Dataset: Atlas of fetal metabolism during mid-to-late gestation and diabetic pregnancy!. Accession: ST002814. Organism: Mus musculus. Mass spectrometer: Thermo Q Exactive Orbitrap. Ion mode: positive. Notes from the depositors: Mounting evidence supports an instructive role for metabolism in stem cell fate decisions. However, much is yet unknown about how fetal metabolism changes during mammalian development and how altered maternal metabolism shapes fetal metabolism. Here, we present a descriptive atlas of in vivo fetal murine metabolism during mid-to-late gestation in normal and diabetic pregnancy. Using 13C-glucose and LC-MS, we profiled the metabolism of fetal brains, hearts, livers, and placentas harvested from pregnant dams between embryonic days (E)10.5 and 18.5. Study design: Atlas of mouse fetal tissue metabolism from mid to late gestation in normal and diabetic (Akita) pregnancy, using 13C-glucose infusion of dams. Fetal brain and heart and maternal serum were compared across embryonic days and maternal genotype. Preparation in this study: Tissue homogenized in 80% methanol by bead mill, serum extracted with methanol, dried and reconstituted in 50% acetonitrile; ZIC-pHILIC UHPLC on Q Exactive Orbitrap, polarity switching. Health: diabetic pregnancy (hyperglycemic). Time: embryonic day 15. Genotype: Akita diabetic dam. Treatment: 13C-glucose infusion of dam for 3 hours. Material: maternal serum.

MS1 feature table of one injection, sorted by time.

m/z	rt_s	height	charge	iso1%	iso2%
173.080	210	1.7e4	-	-	-
258.108	214	1.3e5	-	-	-
256.165	214	9.8e4	-	-	-
124.039	214	8.9e4	-	-	-
122.081	214	3.9e4	-	-	-
342.201	214	3.2e4	-	-	-
227.102	214	2.8e4	-	-	-
262.192	214	1.9e4	-	-	-
267.097	214	1.6e4	-	-	-
173.092	217	3.2e5	1	9	-
242.113	217	1.2e5	-	-	-
126.066	217	6.8e4	-	-	-
250.128	217	6.7e4	-	-	-
167.045	217	4.7e4	-	-	-
143.070	217	1.8e4	-	-	-
310.127	220	6.3e4	-	-	-
213.052	220	6.2e4	-	-	-
139.042	220	5.6e4	-	-	-
371.158	220	2.3e4	-	-	-
176.091	223	7.4e4	-	-	-
136.062	223	3.9e4	-	-	-
114.074	223	3.7e4	-	-	-
452.320	223	1.7e4	-	-	-
122.060	223	1.7e4	-	-	-
218.138	226	2.8e5	1	14	-
176.070	226	2.7e5	1	12	-
171.076	226	1.6e5	-	-	-
334.158	226	1.6e5	-	-	-
210.133	226	7.2e4	-	-	-
186.076	226	6.7e4	-	-	-
90.055	226	6.2e4	-	-	-
215.102	226	5.2e4	-	-	-
190.014	226	4.9e4	-	-	-
185.059	226	3.8e4	-	-	-
179.091	226	3.8e4	-	-	-
166.143	226	3.7e4	-	-	-
211.996	226	2.9e4	-	-	-
126.022	226	2.6e4	-	-	-
333.176	226	2.5e4	-	-	-
192.086	226	2.4e4	-	-	-
351.123	226	2.4e4	-	-	-
271.092	226	1.8e4	-	-	-
165.075	226	1.8e4	-	-	-
229.154	230	3.0e5	1	11	-
114.035	230	1.8e5	-	-	-
168.032	230	1.7e5	-	-	-
114.052	230	1.6e5	-	-	-
146.081	230	1.3e5	-	-	-
395.337	230	1.1e5	-	-	-
114.070	230	1.1e5	-	-	-
114.063	230	1.0e5	-	-	-
115.086	230	5.7e4	-	-	-
352.197	230	4.6e4	-	-	-
114.061	230	4.5e4	-	-	-
208.063	230	3.9e4	-	-	-
156.065	230	3.5e4	-	-	-
393.321	230	3.3e4	-	-	-
215.138	230	3.1e4	-	-	-
182.102	230	3.0e4	-	-	-
217.081	230	2.3e4	-	-	-
227.124	233	2.9e5	1	8	-
325.153	233	2.2e5	1	11	-
115.063	233	1.7e5	-	-	-
241.154	233	1.4e5	1	14	-
146.117	233	1.2e5	-	-	-
136.048	233	7.6e4	-	-	-
149.080	233	5.5e4	-	-	-
331.148	233	5.4e4	-	-	-
170.092	233	4.4e4	-	-	-
158.110	233	3.7e4	-	-	-
279.130	233	3.0e4	-	-	-
113.060	233	2.6e4	-	-	-
192.105	233	2.4e4	-	-	-
401.101	233	2.2e4	-	-	-
175.107	233	2.1e4	-	-	-
178.035	233	1.6e4	-	-	-
246.097	233	1.6e4	-	-	-
192.068	236	3.6e5	1	8	-
114.098	236	1.5e5	-	-	-
199.156	236	1.1e5	2	22	-
350.120	236	1.0e5	-	-	-
300.119	236	7.6e4	-	-	-
407.212	236	6.1e4	-	-	-
339.140	236	4.6e4	-	-	-
138.055	236	4.4e4	-	-	-
163.042	236	1.6e4	-	-	-
166.062	239	3.2e5	1	11	-
181.052	239	2.3e5	1	7	-
114.099	239	1.5e5	-	-	-
282.163	239	1.3e5	-	-	-
114.033	239	1.3e5	-	-	-
212.059	239	9.8e4	-	-	-
166.114	239	8.4e4	-	-	-
120.066	239	7.3e4	-	-	-
158.095	239	6.1e4	-	-	-
114.083	239	5.0e4	-	-	-
148.133	239	4.9e4	-	-	-
158.064	239	4.7e4	-	-	-
158.170	239	4.5e4	-	-	-
333.110	239	3.9e4	-	-	-
355.092	239	3.5e4	-	-	-
158.124	239	3.3e4	-	-	-
214.050	239	3.1e4	-	-	-
120.115	239	2.9e4	-	-	-
193.133	239	2.6e4	-	-	-
212.138	239	2.5e4	-	-	-
335.161	239	1.9e4	-	-	-
297.164	242	3.3e5	1	25	28
226.081	242	3.0e5	1	11	-
331.164	242	2.7e5	1	24	-
166.142	242	2.7e5	1	10	-
166.027	242	2.2e5	1	10	-
166.080	242	2.2e5	-	-	-
166.078	242	2.2e5	-	-	-
114.079	242	1.6e5	-	-	-
200.237	242	1.3e5	1	21	-
149.059	242	1.0e5	-	-	-
237.086	242	7.3e4	-	-	-
166.057	242	6.8e4	-	-	-
118.065	242	6.6e4	-	-	-
346.130	242	6.3e4	-	-	-
143.118	242	6.0e4	-	-	-
166.117	242	5.0e4	-	-	-
212.086	242	4.9e4	-	-	-
258.133	242	4.5e4	-	-	-
152.037	242	3.8e4	-	-	-
120.094	242	3.7e4	-	-	-
200.091	242	3.7e4	-	-	-
115.058	242	3.5e4	-	-	-
299.117	242	2.9e4	-	-	-
120.045	242	2.8e4	-	-	-
114.059	242	2.8e4	-	-	-
163.079	242	2.6e4	-	-	-
511.261	242	2.2e4	-	-	-
111.055	242	1.7e4	-	-	-
194.102	242	1.6e4	-	-	-
166.110	245	2.7e5	1	9	-
166.093	245	2.0e5	-	-	-
208.117	245	1.8e5	1	16	-
505.241	245	1.5e5	1	33	-
188.067	245	1.3e5	-	-	-
447.357	245	1.2e5	1	39	-
404.217	245	1.1e5	1	30	-
168.090	245	9.9e4	-	-	-
103.054	245	9.0e4	-	-	-
114.081	245	8.9e4	-	-	-
166.076	245	6.5e4	-	-	-
131.049	245	6.2e4	-	-	-
322.156	245	5.9e4	-	-	-
445.341	245	5.9e4	-	-	-
174.076	245	5.7e4	-	-	-
527.223	245	5.1e4	-	-	-
332.109	245	4.0e4	-	-	-
336.191	245	3.3e4	-	-	-
207.112	245	3.2e4	-	-	-
214.137	245	3.1e4	-	-	-
107.049	245	2.8e4	-	-	-
77.038	245	2.7e4	-	-	-
196.117	245	2.5e4	-	-	-
150.076	245	2.4e4	-	-	-
269.149	245	2.2e4	-	-	-
117.066	245	2.0e4	-	-	-
161.100	245	2.0e4	-	-	-
316.160	245	1.9e4	-	-	-
290.268	245	1.9e4	-	-	-
117.102	245	1.9e4	-	-	-
288.143	245	1.7e4	-	-	-
316.135	248	3.2e5	1	19	9
166.064	248	2.8e5	1	12	10
166.144	248	2.0e5	1	13	-
166.094	248	1.7e5	-	-	-
212.130	248	9.5e4	-	-	-
212.063	248	9.2e4	-	-	-
302.159	248	7.9e4	-	-	-
210.050	248	7.5e4	-	-	-
166.096	248	7.1e4	-	-	-
301.138	248	5.8e4	-	-	-
158.096	248	5.2e4	-	-	-
382.199	248	4.1e4	-	-	-
120.096	248	4.1e4	-	-	-
413.122	248	3.8e4	-	-	-
166.100	248	3.8e4	-	-	-
294.168	248	3.5e4	-	-	-
203.102	248	3.5e4	-	-	-
183.068	248	3.3e4	-	-	-
472.179	248	3.2e4	-	-	-
275.105	248	3.1e4	-	-	-
406.132	248	2.6e4	-	-	-
171.137	248	2.6e4	-	-	-
91.054	248	2.6e4	-	-	-
366.094	248	2.5e4	-	-	-
324.128	248	2.5e4	-	-	-
353.206	248	2.2e4	-	-	-
231.143	248	1.8e4	-	-	-
162.076	251	3.4e5	-	-	-
166.030	251	2.3e5	1	9	-
298.113	251	1.7e5	-	-	-
166.107	251	1.7e5	-	-	-
240.142	251	5.9e4	-	-	-
159.062	251	5.4e4	-	-	-
